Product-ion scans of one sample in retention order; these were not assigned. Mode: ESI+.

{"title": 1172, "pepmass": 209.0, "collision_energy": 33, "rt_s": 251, "productMz": [108.9,123.0,135.0,152.8,173.2,191.1], "h": [31,6,14,14,6,100]}

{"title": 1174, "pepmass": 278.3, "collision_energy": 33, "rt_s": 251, "productMz": [90.9,104.9,117.0,155.1,191.1,205.1,233.2,234.1], "h": [14,14,17,10,12,2,100,17]}

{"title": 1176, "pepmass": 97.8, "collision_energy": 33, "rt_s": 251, "productMz": [54.9,69.0,98.0], "h": [3,3,100]}

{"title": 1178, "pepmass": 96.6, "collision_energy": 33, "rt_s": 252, "productMz": [68.9,97.0], "h": [1,100]}

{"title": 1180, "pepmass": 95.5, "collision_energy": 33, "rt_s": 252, "productMz": [94.9,95.9], "h": [72,100]}

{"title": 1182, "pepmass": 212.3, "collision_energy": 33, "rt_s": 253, "productMz": [195.0], "h": [100]}

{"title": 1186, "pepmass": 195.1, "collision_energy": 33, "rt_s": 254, "productMz": [133.2,134.1,135.0], "h": [6,100,26]}

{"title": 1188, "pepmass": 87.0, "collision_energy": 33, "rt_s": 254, "productMz": [68.9,86.9], "h": [1,100]}

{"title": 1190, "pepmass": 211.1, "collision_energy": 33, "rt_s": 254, "productMz": [109.0,119.0,135.0,136.1,147.0,148.1,149.0,149.9,150.9,164.1,165.1,166.0,167.2,169.1,174.1,175.0,177.9,178.9,180.0,181.0,182.2,183.1,192.1,193.1,194.2,195.5,196.1], "h": [2,2,5,2,3,3,13,2,3,5,6,3,3,4,2,7,32,9,2,3,4,7,23,76,100,3,3]}

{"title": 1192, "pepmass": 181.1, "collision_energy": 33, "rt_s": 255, "productMz": [132.2,133.1,134.0,135.0,148.9,161.1,162.1,163.1], "h": [5,68,100,20,4,2,4,22]}

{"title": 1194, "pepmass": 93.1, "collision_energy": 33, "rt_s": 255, "productMz": [60.9,63.6,74.8,92.9], "h": [3,1,2,100]}

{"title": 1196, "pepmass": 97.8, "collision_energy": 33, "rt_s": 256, "productMz": [54.9,68.8,94.9,97.9], "h": [2,2,1,100]}

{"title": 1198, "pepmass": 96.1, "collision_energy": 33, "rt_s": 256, "productMz": [94.9,95.9], "h": [39,100]}

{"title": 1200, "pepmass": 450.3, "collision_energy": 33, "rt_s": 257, "productMz": [433.3], "h": [100]}

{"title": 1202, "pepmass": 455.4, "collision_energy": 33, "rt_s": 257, "productMz": [239.3,240.2,257.0,285.6,293.2,309.1,311.3,327.2,328.1,367.4,385.2,386.2,405.4,407.9,408.6,409.6,411.3,412.3,418.9,419.7,422.6,428.7,434.2,436.4,437.4], "h": [9,2,4,4,3,3,17,100,18,11,13,3,3,4,3,3,66,7,7,2,3,2,2,3,25]}

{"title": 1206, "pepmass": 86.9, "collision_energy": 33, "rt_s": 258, "productMz": [85.9,87.0], "h": [72,100]}

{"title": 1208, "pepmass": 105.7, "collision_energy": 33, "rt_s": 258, "productMz": [59.9,73.0,87.0,87.9,88.9,105.9], "h": [2,2,2,7,2,100]}

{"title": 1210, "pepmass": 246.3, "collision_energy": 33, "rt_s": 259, "productMz": [87.9,102.1,106.0,202.2,228.1,229.2], "h": [14,12,16,5,100,17]}

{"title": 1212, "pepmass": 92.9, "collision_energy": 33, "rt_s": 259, "productMz": [91.8,92.9], "h": [60,100]}

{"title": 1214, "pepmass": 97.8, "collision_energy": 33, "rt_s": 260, "productMz": [54.9,69.0,97.9], "h": [3,3,100]}

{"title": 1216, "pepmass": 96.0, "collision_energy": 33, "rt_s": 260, "productMz": [95.0,95.9], "h": [44,100]}

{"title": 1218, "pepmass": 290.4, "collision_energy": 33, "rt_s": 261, "productMz": [228.1,229.2,272.3,273.3], "h": [100,16,12,3]}

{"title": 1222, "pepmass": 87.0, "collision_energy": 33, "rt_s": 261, "productMz": [85.9,86.9], "h": [50,100]}

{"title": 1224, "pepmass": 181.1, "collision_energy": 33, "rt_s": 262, "productMz": [131.9,133.0,134.0,134.9,136.0,149.0,161.0,162.0,163.0,164.1], "h": [5,60,100,26,2,5,2,4,22,2]}

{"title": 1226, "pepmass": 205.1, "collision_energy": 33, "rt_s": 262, "productMz": [149.1,168.9,169.9,173.0,174.0,186.1,187.1,187.9], "h": [4,9,33,3,2,49,100,7]}

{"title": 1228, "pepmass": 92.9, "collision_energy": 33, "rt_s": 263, "productMz": [60.9,61.9,64.0,75.0,92.9], "h": [1,1,1,1,100]}

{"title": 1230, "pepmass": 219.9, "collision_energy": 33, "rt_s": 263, "productMz": [185.0,202.5,203.1], "h": [3,17,100]}

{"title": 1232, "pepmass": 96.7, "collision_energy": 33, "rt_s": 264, "productMz": [69.0,96.9], "h": [1,100]}

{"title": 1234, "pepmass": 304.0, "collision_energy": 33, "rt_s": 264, "productMz": [111.1,198.5,199.2,255.2,269.1,271.0,272.1,285.4,286.3,287.1], "h": [3,4,18,2,6,3,3,10,28,100]}

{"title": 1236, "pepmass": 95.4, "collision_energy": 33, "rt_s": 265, "productMz": [67.0,76.9,95.8], "h": [1,1,100]}

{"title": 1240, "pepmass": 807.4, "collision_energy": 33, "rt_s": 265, "productMz": [490.3,492.4,522.3,613.4,645.3,652.4,684.4,775.4], "h": [2,4,6,45,100,4,23,57]}

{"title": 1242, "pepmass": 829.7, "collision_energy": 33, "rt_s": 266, "productMz": [675.5,676.5,753.5,797.4,798.5], "h": [3,3,3,100,44]}

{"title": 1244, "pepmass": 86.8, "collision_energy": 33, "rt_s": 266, "productMz": [58.9,69.0,86.8], "h": [1,1,100]}

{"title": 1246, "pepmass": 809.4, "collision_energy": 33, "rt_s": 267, "productMz": [613.5,614.5,615.4,645.4,646.5,652.3,653.4,684.4,685.4,775.4,776.5,777.5], "h": [24,12,3,18,9,3,2,5,3,100,55,12]}

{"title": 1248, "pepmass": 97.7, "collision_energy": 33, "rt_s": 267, "productMz": [54.8,68.9,94.9,97.9], "h": [2,5,1,100]}

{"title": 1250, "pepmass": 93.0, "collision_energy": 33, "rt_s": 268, "productMz": [60.9,73.9,93.0], "h": [3,1,100]}

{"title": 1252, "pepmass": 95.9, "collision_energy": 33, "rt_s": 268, "productMz": [95.0,96.0], "h": [43,100]}

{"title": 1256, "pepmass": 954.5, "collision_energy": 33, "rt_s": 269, "productMz": [611.5,627.3,639.4,669.5,760.4,791.7,792.5,793.6,831.5,922.6,923.6], "h": [2,8,12,6,9,11,100,9,12,6,2]}

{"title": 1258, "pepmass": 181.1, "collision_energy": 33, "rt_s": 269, "productMz": [132.1,133.1,134.0,135.1,148.9,161.0,162.0,163.1,164.1], "h": [5,66,100,22,4,3,4,22,3]}

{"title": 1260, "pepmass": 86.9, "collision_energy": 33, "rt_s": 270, "productMz": [68.9,86.9], "h": [1,100]}

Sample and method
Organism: Nicotiana tabacum
Sample: material: leaf; method: LC-MS positive ion mode, Thermo LTQ; strain: White Burley
Title: M-CMV infected Nicotiana tabacum
Accession: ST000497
